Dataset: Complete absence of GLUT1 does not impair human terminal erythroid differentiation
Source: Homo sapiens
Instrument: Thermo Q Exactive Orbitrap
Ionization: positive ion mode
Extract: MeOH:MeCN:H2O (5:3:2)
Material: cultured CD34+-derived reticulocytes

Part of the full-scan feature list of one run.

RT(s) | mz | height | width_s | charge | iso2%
55 | 428.0361 | 4.1e5 | 54 | - | -
59 | 608.0878 | 3.6e5 | 23 | 1 | 6
61 | 218.1384 | 7.0e5 | 11 | 1 | -
64 | 246.2060 | 4.3e5 | 12 | - | -
67 | 140.0817 | 3.6e5 | 16 | 1 | -
83 | 380.1481 | 7.5e5 | 11 | 1 | 4
83 | 141.9585 | 6.8e5 | 53 | 1 | -
83 | 166.0862 | 3.6e5 | 17 | 1 | -
83 | 120.0810 | 3.3e5 | 17 | 1 | -
83 | 158.0028 | 3.1e5 | 53 | 1 | -
91 | 139.9821 | 3.1e5 | 43 | - | -
98 | 322.0764 | 1.6e6 | 2 | 1 | 2
98 | 344.0584 | 3.2e5 | 2 | 1 | -
99 | 194.1174 | 4.8e5 | 3 | - | -
100 | 158.9613 | 4.4e5 | 51 | 1 | -
100 | 247.1663 | 3.2e5 | 2 | 1 | -
100 | 220.1177 | 1.2e7 | 2 | 1 | 1
100 | 243.1826 | 5.3e6 | 2 | 2 | -
100 | 242.0996 | 3.1e6 | 2 | 1 | -
100 | 203.2229 | 2.5e6 | 3 | 1 | -
100 | 195.1225 | 2.1e6 | 2 | 1 | -
100 | 217.1045 | 1.7e6 | 2 | 1 | -
100 | 485.3579 | 9.6e5 | 2 | 1 | -
100 | 202.1072 | 5.5e5 | 2 | 1 | -
100 | 129.1387 | 5.3e5 | 3 | 1 | -
100 | 85.0893 | 4.5e5 | 3 | - | -
100 | 206.1386 | 4.5e5 | 2 | - | -
100 | 221.1696 | 4.4e5 | 2 | 2 | -
100 | 178.1225 | 4.1e5 | 2 | 1 | -
100 | 461.2100 | 3.4e5 | 2 | - | -
100 | 240.1803 | 3.3e5 | 2 | - | -
100 | 93.6025 | 3.0e5 | 3 | - | -
101 | 302.1958 | 5.8e6 | 2 | 1 | 2
101 | 256.8501 | 2.9e6 | 2 | 3 | -
101 | 384.7715 | 1.2e6 | 2 | 2 | -
101 | 112.1124 | 3.8e5 | 4 | 1 | -
101 | 146.1651 | 3.7e5 | 3 | 1 | -
101 | 293.1904 | 6.7e6 | 2 | 2 | -
101 | 279.6858 | 1.9e6 | 1 | 2 | -
101 | 585.3738 | 1.4e6 | 2 | 1 | -
101 | 290.1888 | 1.2e6 | 1 | 3 | -
101 | 318.1656 | 1.1e6 | 2 | 1 | -
101 | 235.1853 | 9.1e5 | 2 | 2 | -
101 | 193.1384 | 5.8e5 | 2 | 2 | -
101 | 223.4874 | 5.7e5 | 2 | 3 | -
101 | 113.9640 | 9.2e5 | 55 | 1 | -
101 | 394.1639 | 6.7e5 | 2 | - | -
101 | 247.1287 | 5.1e5 | 2 | - | -
101 | 464.5161 | 4.0e5 | 1 | 2 | -
101 | 464.7668 | 3.7e5 | 1 | - | -
101 | 304.1500 | 3.6e5 | 1 | - | -
101 | 323.5275 | 3.1e5 | 1 | - | -
102 | 188.0705 | 2.8e6 | 1 | - | -
102 | 239.1488 | 2.4e6 | 2 | - | -
102 | 205.0972 | 1.3e6 | 1 | - | -
102 | 261.1444 | 9.1e5 | 2 | - | -
102 | 295.1953 | 6.9e5 | 2 | - | -
102 | 261.1308 | 6.3e5 | 2 | - | -
102 | 284.1855 | 4.2e5 | 2 | - | -
102 | 599.3899 | 3.7e5 | 1 | - | -
102 | 300.1994 | 2.5e6 | 2 | 2 | -
102 | 283.1750 | 1.6e6 | 1 | - | -
102 | 305.1570 | 3.2e5 | 1 | - | -
103 | 344.2280 | 1.4e6 | 1 | - | -
103 | 714.6430 | 1.1e6 | 1 | - | -
103 | 714.7262 | 1.0e6 | 1 | - | -
103 | 714.5595 | 8.8e5 | 1 | - | -
103 | 779.5186 | 7.0e5 | 1 | - | -
103 | 779.7005 | 7.0e5 | 1 | - | -
103 | 327.2013 | 6.0e5 | 1 | - | -
103 | 659.8246 | 5.7e5 | 1 | - | -
103 | 714.4759 | 5.1e5 | 1 | 3 | -
103 | 659.7478 | 4.9e5 | 1 | - | -
103 | 316.2119 | 4.7e5 | 2 | - | -
103 | 659.6709 | 4.4e5 | 1 | - | -
103 | 714.9765 | 3.9e5 | 1 | - | -
103 | 659.9785 | 3.4e5 | 1 | - | -
103 | 98.5125 | 8.5e5 | 57 | - | -
103 | 347.1238 | 3.5e5 | 3 | - | -
104 | 130.1592 | 1.6e6 | 2 | 1 | -
104 | 476.3066 | 7.2e5 | 1 | - | -
104 | 115.0758 | 4.6e5 | 2 | - | -
104 | 416.2278 | 5.2e5 | 2 | - | -
104 | 564.3591 | 3.9e5 | 1 | 1 | -
104 | 166.0500 | 3.6e5 | 2 | - | -
104 | 241.2037 | 1.3e6 | 1 | 2 | -
104 | 114.0918 | 3.3e5 | 2 | - | -
104 | 318.1961 | 3.1e5 | 1 | - | -
106 | 113.0965 | 4.2e5 | 2 | - | -
107 | 186.1489 | 4.6e5 | 1 | - | -
107 | 218.2115 | 3.9e5 | 1 | - | -
107 | 229.2275 | 3.7e5 | 1 | - | -
107 | 342.2639 | 1.6e6 | 2 | 1 | -
107 | 355.0633 | 1.6e6 | 2 | 1 | 4
107 | 361.1392 | 8.1e5 | 2 | 1 | -
107 | 73.0657 | 4.0e5 | 3 | - | -
107 | 212.0917 | 4.3e5 | 2 | - | -
108 | 309.1265 | 3.0e6 | 2 | 1 | -
108 | 353.1164 | 1.4e6 | 2 | 1 | 4
108 | 288.2167 | 3.5e5 | 1 | - | -
109 | 273.1670 | 5.7e5 | 2 | 1 | -
109 | 251.1852 | 4.2e5 | 2 | - | -
109 | 182.0812 | 4.0e5 | 2 | - | -
109 | 137.1325 | 6.3e5 | 2 | 1 | -
110 | 115.0757 | 6.2e6 | 2 | 1 | -
110 | 99.5127 | 1.1e6 | 9 | - | -
110 | 97.0654 | 9.9e5 | 2 | - | -
110 | 154.9902 | 5.7e5 | 9 | - | -
110 | 69.0708 | 5.0e5 | 2 | - | -
110 | 100.5105 | 4.4e5 | 9 | - | -
110 | 246.2426 | 2.4e6 | 2 | 1 | -
110 | 115.9644 | 6.8e5 | 8 | - | -
110 | 315.1335 | 5.9e5 | 3 | 1 | -
110 | 149.0448 | 9.9e6 | 2 | 1 | 6
110 | 190.0712 | 3.7e6 | 2 | 1 | 7
110 | 111.0206 | 3.6e6 | 8 | - | -
110 | 110.0204 | 1.3e6 | 11 | - | -
110 | 167.0554 | 1.1e6 | 2 | - | -
110 | 150.0445 | 1.0e6 | 2 | - | -
110 | 90.5076 | 1.0e6 | 7 | - | -
110 | 114.0737 | 8.9e5 | 8 | - | -
110 | 89.5074 | 6.8e5 | 15 | - | -
110 | 177.0397 | 5.6e5 | 2 | - | -
110 | 151.0241 | 4.9e5 | 2 | - | -
110 | 91.5053 | 3.7e5 | 7 | - | -
110 | 191.0708 | 3.3e5 | 2 | - | -
111 | 112.0183 | 1.5e6 | 8 | - | -
111 | 184.9855 | 3.8e5 | 7 | - | -
111 | 111.5223 | 3.2e5 | 8 | - | -
111 | 615.1791 | 7.0e6 | 2 | 1 | 7
111 | 139.9878 | 1.5e6 | 8 | 1 | 38
111 | 384.2923 | 7.6e5 | 2 | 1 | -
111 | 156.9906 | 5.5e5 | 7 | 1 | 36
111 | 309.2267 | 3.7e5 | 2 | 1 | -
111 | 528.2367 | 3.7e5 | 2 | 1 | -
112 | 109.1015 | 1.4e7 | 2 | 1 | -
112 | 127.1119 | 1.6e6 | 2 | 1 | -
112 | 83.0611 | 1.4e6 | 13 | 1 | -
112 | 163.1328 | 5.7e5 | 2 | - | -
112 | 146.0600 | 3.9e5 | 2 | - | -
112 | 185.1145 | 3.5e5 | 2 | - | -
113 | 528.1794 | 3.8e5 | 2 | 1 | -
113 | 160.0426 | 9.7e5 | 2 | - | -
113 | 335.1054 | 8.3e5 | 2 | 1 | -
113 | 462.3570 | 7.8e5 | 1 | 1 | -
113 | 176.0705 | 5.1e5 | 2 | - | -
113 | 216.1956 | 3.3e5 | 2 | - | -
114 | 274.2734 | 8.0e6 | 2 | 1 | -
114 | 200.1643 | 6.1e5 | 2 | 1 | -
114 | 222.1462 | 3.2e5 | 2 | - | -
114 | 226.1799 | 2.1e6 | 2 | 1 | -
114 | 244.1905 | 8.0e5 | 2 | 1 | -
114 | 266.1723 | 6.4e5 | 2 | 1 | -
115 | 427.2661 | 6.5e5 | 2 | 1 | -
115 | 200.2369 | 7.0e6 | 2 | 1 | 1
115 | 288.2892 | 9.2e5 | 2 | 1 | -
116 | 214.2525 | 2.6e7 | 2 | 1 | 1
116 | 186.1307 | 1.6e6 | 10 | 1 | 3
116 | 230.2476 | 1.0e6 | 2 | 1 | -
116 | 298.2736 | 3.6e5 | 2 | 1 | -
117 | 343.2952 | 7.4e5 | 2 | 1 | -
117 | 352.2242 | 3.7e5 | 2 | - | -
117 | 166.0862 | 1.7e6 | 2 | 1 | -
117 | 295.2264 | 6.9e5 | 2 | 1 | -
117 | 302.3049 | 3.6e5 | 2 | 1 | -
118 | 331.2474 | 6.2e5 | 2 | 1 | -
118 | 353.2292 | 5.4e5 | 2 | 1 | -
118 | 313.2368 | 3.4e5 | 2 | 1 | -
118 | 282.2787 | 4.7e5 | 2 | 1 | -
118 | 184.0732 | 3.9e5 | 14 | - | -
118 | 313.3208 | 3.3e5 | 2 | 1 | -
118 | 427.2661 | 3.1e5 | 2 | - | -
118 | 219.1014 | 3.1e5 | 2 | - | -
119 | 228.2683 | 5.8e6 | 2 | 1 | 1
119 | 372.3103 | 5.3e5 | 2 | 1 | -
119 | 211.1327 | 4.1e5 | 2 | 1 | -
119 | 316.3206 | 3.3e5 | 2 | 1 | -
119 | 304.2993 | 4.0e6 | 2 | 1 | 2
119 | 136.0215 | 3.4e5 | 2 | 1 | -
120 | 242.2838 | 8.1e6 | 2 | 1 | 1
120 | 258.2788 | 2.2e6 | 2 | 1 | 1
120 | 228.1956 | 2.8e6 | 2 | 1 | -
120 | 250.1774 | 9.6e5 | 2 | 1 | -
120 | 398.3260 | 3.5e5 | 2 | 1 | -
120 | 213.1094 | 3.5e5 | 2 | 1 | -
120 | 424.3414 | 2.2e6 | 2 | 1 | -
120 | 378.2398 | 1.6e6 | 2 | 1 | 2
120 | 616.1757 | 1.2e6 | 4 | 1 | 9
120 | 300.2892 | 1.1e6 | 2 | 1 | 2
120 | 327.3364 | 4.7e5 | 2 | 1 | -
120 | 386.3258 | 3.9e5 | 2 | 1 | -
121 | 223.0633 | 1.3e7 | 2 | 1 | 10
121 | 224.0625 | 1.7e6 | 2 | 1 | 7
121 | 213.1459 | 9.6e5 | 2 | 1 | -
121 | 758.5679 | 8.4e5 | 14 | - | -
121 | 248.0586 | 4.6e5 | 2 | - | -
121 | 701.5579 | 3.9e5 | 8 | 1 | -
121 | 207.0320 | 3.3e5 | 2 | - | -
121 | 281.2946 | 1.9e6 | 2 | 1 | -
121 | 163.1115 | 3.4e5 | 2 | 1 | -
